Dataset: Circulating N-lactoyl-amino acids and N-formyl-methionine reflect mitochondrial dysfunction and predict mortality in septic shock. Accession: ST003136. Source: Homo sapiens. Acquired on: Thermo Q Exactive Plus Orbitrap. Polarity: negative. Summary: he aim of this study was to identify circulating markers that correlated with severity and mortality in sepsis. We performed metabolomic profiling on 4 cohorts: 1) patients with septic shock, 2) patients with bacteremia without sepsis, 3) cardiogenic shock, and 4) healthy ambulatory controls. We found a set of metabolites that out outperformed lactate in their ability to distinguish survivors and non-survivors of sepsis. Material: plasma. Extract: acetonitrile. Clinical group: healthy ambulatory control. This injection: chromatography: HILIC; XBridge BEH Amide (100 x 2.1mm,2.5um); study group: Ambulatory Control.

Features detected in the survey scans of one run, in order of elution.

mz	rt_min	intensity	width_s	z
135.030	13.92	4.2e4	66	-
234.976	13.95	7.5e4	142	-
194.897	13.97	3.8e4	68	-
197.903	13.97	3.1e4	64	-
117.056	13.99	4.9e4	511	-
292.946	14.10	2.0e5	130	-
199.007	14.10	1.1e5	424	-
370.869	14.10	5.9e4	109	-
176.843	14.10	2.7e4	24	-
232.979	14.14	6.4e5	195	-
293.176	14.14	3.8e5	11	1
91.030	14.14	1.9e5	70	-
248.974	14.14	1.3e5	20	-
90.010	14.14	1.2e5	95	-
233.978	14.14	6.1e4	143	-
132.020	14.14	5.5e4	519	-
467.141	14.14	5.4e4	12	-
123.902	14.17	3.1e4	18	-
87.020	14.19	1.0e5	493	-
364.889	14.19	4.9e4	83	-
222.968	14.19	4.5e4	76	-
191.017	14.19	4.3e4	11	-
287.912	14.19	4.2e4	88	-
199.171	14.21	6.9e4	11	-
90.028	14.21	5.8e4	501	-
228.005	14.21	4.7e4	91	-
311.169	14.23	1.5e5	5	-
265.148	14.23	1.2e5	5	-
220.971	14.23	1.2e5	72	-
227.202	14.23	9.1e4	7	-
285.990	14.23	6.1e4	55	-
143.071	14.23	5.7e4	518	-
297.153	14.23	4.2e4	7	-
271.228	14.23	3.8e4	7	-
297.244	14.23	3.6e4	7	-
269.213	14.23	2.8e4	8	-
213.186	14.23	2.7e4	7	-
325.185	14.25	1.8e5	5	1
339.200	14.25	7.6e4	7	-
241.218	14.25	7.1e4	5	-
